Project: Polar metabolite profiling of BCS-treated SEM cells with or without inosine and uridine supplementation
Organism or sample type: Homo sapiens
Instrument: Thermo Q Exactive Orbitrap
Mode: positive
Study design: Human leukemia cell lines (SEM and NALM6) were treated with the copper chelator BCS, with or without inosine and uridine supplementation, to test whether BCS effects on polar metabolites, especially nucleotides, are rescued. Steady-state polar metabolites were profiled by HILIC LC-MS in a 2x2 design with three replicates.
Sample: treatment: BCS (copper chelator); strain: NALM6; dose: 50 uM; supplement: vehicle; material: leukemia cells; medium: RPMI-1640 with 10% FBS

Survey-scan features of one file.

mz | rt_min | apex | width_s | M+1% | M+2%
191.103 | 5.43 | 2.3e5 | 7 | - | -
134.081 | 5.43 | 1.9e5 | 27 | - | -
90.547 | 5.43 | 1.4e5 | 20 | - | -
129.066 | 5.43 | 1.2e5 | 23 | - | -
318.129 | 5.43 | 1.2e5 | 17 | - | -
288.088 | 5.43 | 1.1e5 | 16 | - | -
120.101 | 5.43 | 1.1e5 | 29 | - | -
216.087 | 5.43 | 9.8e4 | 77 | - | -
277.200 | 5.43 | 8.5e4 | 17 | - | -
179.064 | 5.43 | 7.7e4 | 8 | - | -
129.102 | 5.45 | 4.8e5 | 28 | - | -
144.175 | 5.45 | 1.8e5 | 22 | - | -
305.102 | 5.45 | 1.4e5 | 15 | - | -
722.508 | 5.45 | 1.4e5 | 92 | - | -
137.071 | 5.45 | 1.3e5 | 14 | - | -
168.066 | 5.45 | 1.2e5 | 47 | - | -
433.331 | 5.45 | 1.0e5 | 65 | - | -
130.164 | 5.45 | 1.0e5 | 16 | - | -
183.077 | 5.45 | 8.9e4 | 9 | - | -
153.091 | 5.45 | 7.2e4 | 9 | - | -
200.128 | 5.45 | 6.4e4 | 7 | - | -
119.085 | 5.47 | 1.7e5 | 60 | - | -
417.997 | 5.47 | 1.1e5 | 16 | - | -
130.154 | 5.47 | 8.8e4 | 18 | - | -
121.069 | 5.49 | 8.8e5 | 37 | 16 | -
90.055 | 5.49 | 4.4e5 | 35 | - | -
158.118 | 5.49 | 1.4e5 | 30 | - | -
250.109 | 5.49 | 8.7e4 | 9 | - | -
138.076 | 5.50 | 5.9e5 | 35 | - | -
141.066 | 5.50 | 4.9e5 | 24 | - | -
155.107 | 5.50 | 8.0e4 | 21 | - | -
291.253 | 5.50 | 7.5e4 | 49 | - | -
517.041 | 5.52 | 2.2e5 | 36 | - | -
85.028 | 5.52 | 1.1e5 | 44 | - | -
103.052 | 5.52 | 1.0e5 | 17 | - | -
447.346 | 5.52 | 9.0e4 | 20 | - | -
413.780 | 5.52 | 8.8e4 | 8 | - | -
148.097 | 5.54 | 3.7e5 | 35 | - | -
74.060 | 5.54 | 2.7e5 | 44 | - | -
152.047 | 5.54 | 8.8e4 | 50 | - | -
